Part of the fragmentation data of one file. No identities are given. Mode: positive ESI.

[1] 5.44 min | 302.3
mz	284.1	283.1	285.1	204.9	203.9	245.0	170.9	256.0	186.1	213.0
height	1.00	0.67	0.38	0.26	0.15	0.14	0.13	0.12	0.11	0.09

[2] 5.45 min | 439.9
mz	229.1	326.1	244.0	324.1	211.0	327.2	230.1	421.1	325.1	183.1
height	1.00	0.68	0.46	0.45	0.37	0.14	0.12	0.11	0.10	0.09

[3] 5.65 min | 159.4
mz	112.9	111.9	114.9	116.0	98.7	132.0	141.9	69.9	130.0	140.9
height	1.00	0.78	0.22	0.20	0.17	0.15	0.14	0.14	0.12	0.12

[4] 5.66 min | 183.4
mz	164.9	165.9	135.9	137.0	164.0	69.9	155.0	137.9	152.0	139.9
height	1.00	0.41	0.27	0.11	0.06	0.04	0.04	0.03	0.03	0.02

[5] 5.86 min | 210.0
mz	181.0	192.0	124.9	83.9	182.1	153.0	166.0	193.0	163.9	191.1
height	1.00	0.49	0.48	0.24	0.20	0.19	0.18	0.17	0.14	0.10

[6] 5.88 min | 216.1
mz	115.9	69.8	169.0	199.0	197.0	116.9	198.0	70.8	71.9	170.0
height	1.00	0.70	0.13	0.10	0.07	0.06	0.06	0.03	0.03	0.02

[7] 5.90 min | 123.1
mz	80.9	93.9	95.0	108.1	76.8	112.0
height	1.00	0.30	0.25	0.07	0.05	0.02

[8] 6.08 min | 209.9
mz	181.0	124.9	192.0	83.9	152.9	182.0	166.0	164.0	69.9	192.9
height	1.00	0.60	0.33	0.27	0.23	0.15	0.15	0.12	0.09	0.08

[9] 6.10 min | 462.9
mz	445.2	365.2	348.1	349.1	364.2	444.2	334.1	347.1	398.3	366.2
height	1.00	0.76	0.45	0.31	0.26	0.21	0.12	0.12	0.10	0.09

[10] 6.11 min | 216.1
mz	115.9	69.9	169.0	199.0	197.0	197.9	116.9	70.7	170.0	71.9
height	1.00	0.69	0.14	0.10	0.08	0.06	0.06	0.03	0.02	0.02

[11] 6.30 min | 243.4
mz	225.1	227.0	147.0	226.1	224.1	128.9	196.0	129.9	197.1	212.0
height	1.00	0.85	0.79	0.36	0.13	0.10	0.05	0.05	0.05	0.04

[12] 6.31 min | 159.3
mz	111.9	114.9	69.9	112.9	140.9	115.9	113.9	96.9	129.9	142.0
height	1.00	0.14	0.13	0.11	0.10	0.07	0.04	0.02	0.02	0.02

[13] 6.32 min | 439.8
mz	229.0	326.2	324.1	211.1	244.1	327.1	421.2	325.1	230.0	183.0
height	1.00	0.70	0.51	0.39	0.34	0.12	0.11	0.11	0.09	0.07

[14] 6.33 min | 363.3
mz	346.2	345.3	354.5	347.3	221.1	318.0	207.2	297.3	256.3	250.2
height	1.00	0.96	0.38	0.35	0.34	0.26	0.22	0.22	0.21	0.21

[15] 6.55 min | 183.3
mz	164.9	135.9	165.9	163.9	137.0	137.9	86.0	155.0	167.0	115.9
height	1.00	0.25	0.21	0.04	0.03	0.02	0.02	0.01	0.01	0.01

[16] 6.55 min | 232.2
mz	85.9	213.1	71.8	185.0	214.0	215.0	86.8	117.9	131.9	205.1
height	1.00	0.25	0.17	0.16	0.13	0.09	0.06	0.05	0.05	0.04

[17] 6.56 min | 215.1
mz	198.0	186.1	172.1	196.2	187.0	173.1	168.1	197.1	69.8	71.8
height	1.00	0.94	0.83	0.71	0.52	0.40	0.39	0.37	0.27	0.25

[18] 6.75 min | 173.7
mz	86.8	127.0	154.9	129.0	128.0	116.0	69.9	146.0	145.0	85.9
height	1.00	0.70	0.64	0.63	0.62	0.48	0.48	0.43	0.37	0.31

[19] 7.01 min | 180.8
mz	124.9	152.9	162.0	162.9	152.0	137.0	111.9	154.0	69.8	135.9
height	1.00	0.82	0.46	0.31	0.25	0.20	0.18	0.13	0.12	0.09

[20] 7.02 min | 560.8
mz	542.2	541.2	392.1	543.3	217.0	245.0	544.2	470.2	316.1	550.9
height	1.00	0.89	0.66	0.63	0.53	0.46	0.31	0.26	0.24	0.20

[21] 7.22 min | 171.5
mz	143.0	153.0	125.9	72.0	154.0	86.0	157.1	98.9	162.6	161.5
height	1.00	0.81	0.26	0.23	0.21	0.12	0.08	0.08	0.08	0.07

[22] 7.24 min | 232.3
mz	85.9	213.1	71.9	185.0	215.0	214.1	86.9	205.0	132.0	117.9
height	1.00	0.26	0.17	0.16	0.15	0.14	0.07	0.06	0.06	0.04

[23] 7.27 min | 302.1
mz	283.1	284.0	285.1	205.0	171.0	245.0	293.0	186.0	203.9	213.0
height	1.00	0.91	0.31	0.25	0.17	0.14	0.14	0.13	0.12	0.11

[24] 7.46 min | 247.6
mz	229.0	230.0	147.9	129.0	219.0	85.9	118.0	115.9	231.0	202.1
height	1.00	0.77	0.71	0.24	0.21	0.17	0.17	0.16	0.15	0.14

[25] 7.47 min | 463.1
mz	445.2	365.2	444.2	349.2	348.2	398.2	366.2	447.2	347.2	446.2
height	1.00	0.75	0.29	0.25	0.24	0.17	0.16	0.16	0.13	0.13

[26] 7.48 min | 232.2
mz	85.9	213.0	185.0	214.0	71.8	215.0	86.9	205.2	132.0	117.9
height	1.00	0.21	0.15	0.15	0.13	0.12	0.07	0.05	0.05	0.04

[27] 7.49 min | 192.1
mz	173.0	173.9	182.9	161.9	123.0	175.0	164.0	73.7	183.5	146.1
height	1.00	0.87	0.42	0.18	0.17	0.16	0.15	0.14	0.13	0.12

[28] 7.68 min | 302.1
mz	283.1	284.1	285.1	204.9	213.0	171.0	245.0	203.9	256.0	212.0
height	1.00	0.92	0.29	0.21	0.14	0.13	0.13	0.12	0.11	0.11

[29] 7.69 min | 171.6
mz	152.9	142.9	125.9	125.0	154.0	155.2	69.9	144.0	140.8	71.9
height	1.00	0.59	0.24	0.20	0.18	0.15	0.10	0.09	0.07	0.07

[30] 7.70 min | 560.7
mz	542.2	541.2	392.2	543.2	245.1	217.1	470.2	430.2	461.3	544.3
height	1.00	0.69	0.60	0.59	0.48	0.44	0.23	0.23	0.20	0.20

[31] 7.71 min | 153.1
mz	133.9	134.9	105.9	108.9	107.9	110.0	124.0	106.9	143.5	125.1
height	1.00	0.58	0.14	0.11	0.07	0.06	0.06	0.06	0.05	0.04

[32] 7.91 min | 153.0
mz	133.9	134.9	105.8	143.5	108.8	107.9	109.9	135.9	122.9	110.8
height	1.00	0.96	0.22	0.09	0.08	0.06	0.06	0.06	0.05	0.05

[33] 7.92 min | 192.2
mz	173.9	172.9	182.9	174.9	161.8	145.9	163.0	146.9	164.0	73.9
height	1.00	0.70	0.34	0.20	0.18	0.18	0.16	0.16	0.14	0.14

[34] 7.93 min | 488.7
mz	244.1	341.2	245.0	342.1	470.2	471.2	227.1	217.1	147.1	469.3
height	1.00	0.25	0.25	0.12	0.11	0.09	0.06	0.05	0.04	0.03

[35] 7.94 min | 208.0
mz	188.9	189.9	180.9	178.9	191.9	165.9	162.1	136.9	125.0	190.9
height	1.00	0.88	0.67	0.44	0.37	0.27	0.26	0.25	0.20	0.16

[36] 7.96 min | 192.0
mz	148.0	163.0	83.9	177.2	135.0	172.9	163.8	122.2	176.0	119.9
height	1.00	0.14	0.12	0.11	0.07	0.06	0.06	0.05	0.04	0.03

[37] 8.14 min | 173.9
mz	86.9	146.0	129.0	127.9	165.1	145.0	116.0	155.8	86.0	127.1
height	1.00	0.75	0.62	0.44	0.33	0.31	0.30	0.30	0.29	0.25

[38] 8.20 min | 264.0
mz	115.9	245.0	185.0	119.9	246.0	149.9	116.9	217.1	165.9	247.0
height	1.00	0.21	0.19	0.18	0.17	0.06	0.05	0.05	0.05	0.05

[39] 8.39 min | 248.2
mz	230.0	229.0	147.9	231.0	129.0	219.0	115.9	202.0	203.0	85.9
height	1.00	0.73	0.71	0.31	0.24	0.22	0.16	0.16	0.13	0.12

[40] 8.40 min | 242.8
mz	225.0	226.1	224.0	129.0	196.0	197.1	212.0	215.1	85.9	234.7
height	1.00	0.38	0.12	0.08	0.07	0.07	0.04	0.04	0.03	0.03

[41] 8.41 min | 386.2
mz	367.2	368.2	204.9	215.0	202.9	249.0	268.0	369.2	187.0	376.5
height	1.00	0.79	0.73	0.68	0.61	0.51	0.50	0.33	0.32	0.29

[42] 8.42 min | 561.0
mz	542.2	543.2	392.2	461.2	431.2	551.6	245.1	550.7	516.2	447.4
height	1.00	0.65	0.35	0.31	0.28	0.27	0.27	0.26	0.22	0.18

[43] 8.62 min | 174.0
mz	157.0	115.9	157.9	113.9	69.9	156.0	128.0	59.9	154.9	130.0
height	1.00	1.00	0.79	0.74	0.72	0.64	0.61	0.43	0.41	0.38

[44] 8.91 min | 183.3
mz	164.9	136.0	165.9	137.0	164.1
height	1.00	0.20	0.13	0.02	0.02

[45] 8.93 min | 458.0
mz	398.3	399.3	380.3	381.3	439.3	158.0	440.2	441.3	245.1	438.3
height	1.00	0.22	0.18	0.06	0.04	0.03	0.03	0.02	0.02	0.01

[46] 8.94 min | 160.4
mz	132.0	133.0	142.0	117.9	130.1	60.0	142.9	99.9	100.9	144.0
height	1.00	0.51	0.39	0.35	0.25	0.22	0.22	0.19	0.17	0.16

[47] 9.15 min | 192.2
mz	173.0	173.9	145.9	182.9	146.9	73.9	164.0	147.9	161.9	119.0
height	1.00	0.87	0.18	0.17	0.15	0.15	0.14	0.14	0.14	0.13

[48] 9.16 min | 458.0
mz	398.3	399.3	380.3	381.3	158.0	439.3	440.2	441.1	438.2
height	1.00	0.21	0.18	0.04	0.04	0.03	0.02	0.02	0.01

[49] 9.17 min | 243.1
mz	225.1	227.0	147.0	226.0	224.0	128.9	196.1	212.0	197.1	198.0
height	1.00	0.51	0.44	0.20	0.12	0.07	0.05	0.04	0.03	0.03

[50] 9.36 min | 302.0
mz	283.1	284.1	205.1	285.1	256.1	203.9	171.0	186.0	245.1	257.1
height	1.00	0.89	0.26	0.26	0.16	0.14	0.12	0.11	0.10	0.10

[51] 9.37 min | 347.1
mz	329.1	328.1	229.2	330.1	203.1	337.4	302.2	301.2	303.2	201.1
height	1.00	0.79	0.21	0.20	0.19	0.18	0.13	0.12	0.12	0.11

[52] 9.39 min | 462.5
mz	348.1	364.2	445.2	365.1	443.3	349.1	444.2	346.1	334.1	417.3
height	1.00	0.51	0.46	0.36	0.17	0.13	0.12	0.10	0.07	0.06

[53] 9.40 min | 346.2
mz	328.3	318.2	329.1	232.0	316.1	319.1	303.0	317.3	233.1	309.1
height	1.00	0.70	0.25	0.23	0.11	0.11	0.10	0.09	0.09	0.06

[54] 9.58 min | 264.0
mz	115.9	245.0	119.9	184.9	246.0	150.0	217.1	165.9	203.0	116.9
height	1.00	0.19	0.17	0.14	0.13	0.06	0.05	0.05	0.03	0.03

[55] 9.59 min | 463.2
mz	445.2	365.2	348.1	349.2	444.2	366.1	398.2	447.4	334.2	446.3
height	1.00	0.73	0.25	0.25	0.23	0.19	0.17	0.14	0.12	0.11

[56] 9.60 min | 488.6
mz	244.1	341.1	245.0	470.2	342.2	471.2	227.0	217.0	146.9	469.1
height	1.00	0.25	0.25	0.15	0.09	0.06	0.05	0.05	0.05	0.04

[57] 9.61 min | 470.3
mz	452.2	451.2	453.3	324.1	427.2	260.1	357.2	461.0	355.2	425.2
height	1.00	0.63	0.44	0.42	0.37	0.33	0.26	0.22	0.18	0.17

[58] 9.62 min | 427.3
mz	330.2	409.2	365.2	259.1	383.3	408.1	241.0	382.2	312.3	235.9
height	1.00	0.88	0.46	0.45	0.44	0.39	0.17	0.17	0.14	0.11

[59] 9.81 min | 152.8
mz	133.9	134.8	105.9	108.9	124.0	143.4	107.9	109.9	107.0	110.8
height	1.00	0.98	0.21	0.10	0.05	0.05	0.04	0.04	0.03	0.03

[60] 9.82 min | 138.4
mz	109.8	121.0	111.0	94.9	95.9	119.9	96.8	124.0	115.9	69.9
height	1.00	0.70	0.42	0.36	0.35	0.32	0.24	0.22	0.18	0.17

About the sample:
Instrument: LTQ FT
Study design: Streptomyces coelicolor colonies on agar were analysed by nanoDESI-MS to test the effect of an actinobacterial signaling metabolite (HYM) compared with untreated controls. Colonies were sampled over several days in polar and non-polar modes.
Preparation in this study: nanoDESI-MS directly from colonies on agar; polar and non-polar extraction solvents; LTQ FT instrument.
Sample: run type: medium control; treatment: untreated control; method: nanoDESI-MS polar; material: agar medium
Title: Streptomyces coelicolor vs. bacterial signaling molecules
